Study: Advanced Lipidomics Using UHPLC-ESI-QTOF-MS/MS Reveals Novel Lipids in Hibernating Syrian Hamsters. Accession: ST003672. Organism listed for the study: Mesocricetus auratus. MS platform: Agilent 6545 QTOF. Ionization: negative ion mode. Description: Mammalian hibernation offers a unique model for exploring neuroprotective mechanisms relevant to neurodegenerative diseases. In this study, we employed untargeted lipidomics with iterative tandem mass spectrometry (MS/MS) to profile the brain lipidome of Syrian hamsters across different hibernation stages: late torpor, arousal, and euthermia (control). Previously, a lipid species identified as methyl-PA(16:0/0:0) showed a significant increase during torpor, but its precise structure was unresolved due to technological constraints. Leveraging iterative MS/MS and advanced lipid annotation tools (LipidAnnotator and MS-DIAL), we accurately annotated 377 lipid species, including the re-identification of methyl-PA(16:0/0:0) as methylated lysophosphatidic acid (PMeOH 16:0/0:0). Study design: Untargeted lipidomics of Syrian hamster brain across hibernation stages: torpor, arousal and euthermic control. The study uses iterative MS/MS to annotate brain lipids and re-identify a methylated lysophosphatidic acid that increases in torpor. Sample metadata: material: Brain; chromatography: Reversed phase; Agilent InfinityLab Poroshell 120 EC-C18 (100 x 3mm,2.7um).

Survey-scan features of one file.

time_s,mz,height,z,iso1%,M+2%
381,926.524,5.7e2,-,-,-
381,1008.526,5.5e2,1,51,-
381,176.948,4.9e2,-,-,-
381,1382.814,4.9e2,-,-,-
382,132.923,5.9e2,-,-,-
382,942.987,1.1e3,2,68,-
382,172.829,5.7e2,-,-,-
383,782.531,7.7e2,-,-,-
383,931.996,2.3e3,2,60,-
383,1006.008,6.4e2,-,-,-
384,983.991,8.5e2,-,-,-
384,213.058,6.5e2,-,-,-
384,427.018,5.2e2,-,-,-
384,942.486,1.3e3,1,61,-
384,369.300,5.7e2,-,-,-
384,932.999,7.2e2,-,-,-
384,113.023,4.9e2,-,-,-
385,1013.498,5.9e2,-,-,-
385,145.050,5.4e2,-,-,-
385,931.494,2.6e3,-,-,-
385,715.973,9.5e2,-,-,-
385,89.025,7.1e2,-,-,-
386,779.592,6.7e2,1,54,-
386,354.345,2.4e3,-,-,-
386,1013.998,6.3e2,-,-,-
386,699.478,5.0e2,-,-,-
387,120.039,5.5e2,-,-,-
388,669.530,1.1e3,-,-,-
388,101.967,1.0e3,-,-,-
388,481.426,5.2e2,-,-,-
389,271.227,5.3e2,-,-,-
389,972.997,9.3e2,-,-,-
390,815.483,5.3e2,-,-,-
390,379.357,1.1e3,-,-,-
390,79.965,5.8e2,-,-,-
390,972.496,8.8e2,-,-,-
390,126.058,5.1e2,-,-,-
391,973.500,5.0e2,-,-,-
393,823.472,6.1e2,-,-,-
393,319.231,5.6e2,-,-,-
393,124.967,5.0e2,-,-,-
393,392.352,2.3e3,1,36,-
394,111.004,1.0e3,-,-,-
394,421.298,5.1e2,-,-,-
394,183.102,9.6e2,-,-,-
394,767.496,6.0e2,-,-,-
394,798.528,6.2e2,-,-,-
395,482.298,5.1e2,-,-,-
395,741.468,9.6e2,1,50,-
395,971.555,6.8e2,-,-,-
395,453.394,1.5e3,1,36,-
395,185.081,5.3e2,-,-,-
395,172.830,5.2e2,-,-,-
395,850.564,4.9e2,-,-,-
396,1052.553,7.5e2,-,-,-
396,551.011,5.5e2,-,-,-
396,849.558,1.1e3,-,-,-
396,625.461,7.7e2,1,48,-
397,970.551,1.3e3,-,-,-
397,848.555,1.8e3,-,-,-
397,695.546,6.3e2,-,-,-
398,582.368,4.9e2,-,-,-
398,396.316,5.9e2,-,-,-
398,654.530,1.2e3,1,44,-
400,685.524,1.3e3,1,46,-
401,98.939,7.0e2,-,-,-
401,874.571,6.7e2,-,-,-
401,545.384,9.6e2,-,-,-
401,236.078,2.0e3,-,-,-
403,482.298,6.1e2,-,-,-
403,794.516,6.3e2,-,-,-
403,687.488,5.7e2,-,-,-
403,747.495,1.2e3,1,47,-
404,791.484,8.3e2,1,49,-
404,110.007,6.2e2,-,-,-
404,265.007,6.1e2,-,-,-
404,101.060,6.0e2,-,-,-
404,299.258,5.0e2,-,-,-
404,253.082,6.1e2,-,-,-
404,638.537,6.1e2,-,-,-
405,793.512,1.1e3,-,-,-
405,481.425,5.4e2,-,-,-
406,655.534,5.6e2,-,-,-
406,657.505,6.0e2,-,-,-
406,469.294,5.2e2,-,-,-
406,143.991,8.3e2,-,-,-
407,809.518,2.6e3,1,47,-
407,782.532,5.9e2,1,69,-
408,670.533,6.1e2,-,-,-
408,824.555,2.3e3,1,47,23
408,673.481,2.7e3,1,50,-
408,487.400,5.0e2,-,-,-
409,345.014,6.1e2,-,-,-
409,117.019,6.1e2,-,-,-
409,669.530,1.1e3,-,-,-
409,172.830,5.4e2,-,-,-
410,833.563,8.9e2,-,-,-
410,942.005,4.9e2,-,-,-
411,180.939,6.0e2,-,-,-
411,99.971,1.4e3,-,-,-
